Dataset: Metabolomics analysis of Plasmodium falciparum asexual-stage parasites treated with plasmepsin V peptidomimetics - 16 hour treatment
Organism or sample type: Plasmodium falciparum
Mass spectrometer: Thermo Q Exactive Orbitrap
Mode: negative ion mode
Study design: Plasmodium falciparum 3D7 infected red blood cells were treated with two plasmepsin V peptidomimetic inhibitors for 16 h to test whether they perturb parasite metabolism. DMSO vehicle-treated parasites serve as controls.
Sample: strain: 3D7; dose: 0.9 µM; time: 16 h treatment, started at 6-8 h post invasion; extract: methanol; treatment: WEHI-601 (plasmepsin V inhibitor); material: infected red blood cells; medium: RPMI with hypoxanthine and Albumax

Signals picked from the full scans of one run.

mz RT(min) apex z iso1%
188.925 3.20 1.2e5 - -
277.144 3.20 6.4e4 - -
312.011 3.20 6.1e4 - -
853.756 3.20 5.8e4 - -
130.087 3.21 6.6e4 - -
228.913 3.21 6.4e4 - -
488.308 3.21 5.1e4 - -
972.687 3.21 5.0e4 - -
754.084 3.23 2.0e5 - -
792.245 3.23 9.5e4 - -
666.782 3.23 8.0e4 - -
754.418 3.23 5.8e4 - -
495.841 3.24 9.8e4 - -
101.061 3.24 8.8e4 - -
100.978 3.24 8.0e4 - -
122.958 3.24 6.4e4 - -
290.029 3.24 5.3e4 - -
842.767 3.24 5.3e4 - -
1107.300 3.24 5.0e4 - -
303.909 3.26 1.2e5 - -
1056.655 3.26 8.9e4 - -
168.962 3.26 7.6e4 - -
325.904 3.26 6.0e4 - -
730.787 3.27 8.9e4 - -
932.694 3.27 5.7e4 - -
163.964 3.27 5.4e4 - -
334.918 3.27 4.7e4 - -
825.228 3.29 7.8e4 - -
1116.640 3.29 7.0e4 - -
547.827 3.29 6.3e4 - -
792.746 3.29 5.6e4 - -
789.785 3.29 5.6e4 - -
1015.677 3.29 5.4e4 - -
917.727 3.29 5.0e4 - -
939.708 3.31 6.9e4 - -
1089.638 3.31 6.2e4 - -
144.111 3.31 5.2e4 - -
716.790 3.32 1.3e5 - -
188.968 3.32 8.5e4 - -
100.993 3.32 6.0e4 - -
100.996 3.32 5.6e4 - -
122.981 3.32 4.7e4 - -
1003.672 3.34 1.2e5 - -
610.825 3.34 1.1e5 - -
966.011 3.34 9.1e4 - -
683.774 3.34 9.0e4 - -
686.781 3.34 7.8e4 - -
1071.976 3.34 6.3e4 - -
207.139 3.34 5.3e4 - -
702.793 3.34 5.3e4 - -
236.105 3.36 6.4e4 - -
1120.630 3.36 5.9e4 - -
767.751 3.36 5.8e4 - -
548.826 3.37 6.5e4 - -
119.050 3.37 5.7e4 - -
710.117 3.37 5.6e4 - -
813.735 3.39 9.4e4 - -
864.739 3.39 9.4e4 - -
739.262 3.39 8.9e4 - -
485.854 3.39 7.1e4 - -
817.399 3.39 6.2e4 - -
379.889 3.39 6.0e4 - -
122.954 3.39 4.5e4 - -
102.990 3.40 9.2e4 - -
738.115 3.40 8.3e4 - -
979.343 3.40 8.3e4 - -
557.293 3.40 6.8e4 - -
898.210 3.40 6.4e4 - -
878.212 3.40 4.7e4 - -
295.406 3.42 1.4e5 - -
91.022 3.42 5.0e4 - -
633.297 3.43 8.9e4 - -
515.850 3.45 1.1e5 - -
122.958 3.45 6.2e4 - -
125.900 3.48 9.3e4 - -
318.158 3.48 5.5e4 - -
233.103 3.50 8.5e4 - -
420.877 3.50 8.1e4 - -
206.047 3.50 6.7e4 - -
303.909 3.52 1.4e5 - -
793.506 3.55 1.5e5 - -
569.266 3.55 1.4e5 - -
767.491 3.55 1.1e5 - -
332.676 3.56 1.9e5 - -
679.507 3.56 1.6e5 - -
962.477 3.56 1.4e5 - -
277.144 3.56 1.3e5 - -
535.876 3.58 2.6e5 2 66
1000.478 3.58 1.9e5 - -
879.503 3.58 1.7e5 - -
821.546 3.58 1.4e5 - -
144.982 3.58 8.7e4 - -
694.458 3.59 2.7e5 - -
794.526 3.59 2.2e5 - -
726.515 3.59 2.0e5 - -
622.489 3.59 1.9e5 - -
908.539 3.59 1.8e5 - -
123.902 3.59 1.8e5 - -
880.512 3.59 1.8e5 - -
1009.748 3.59 1.8e5 - -
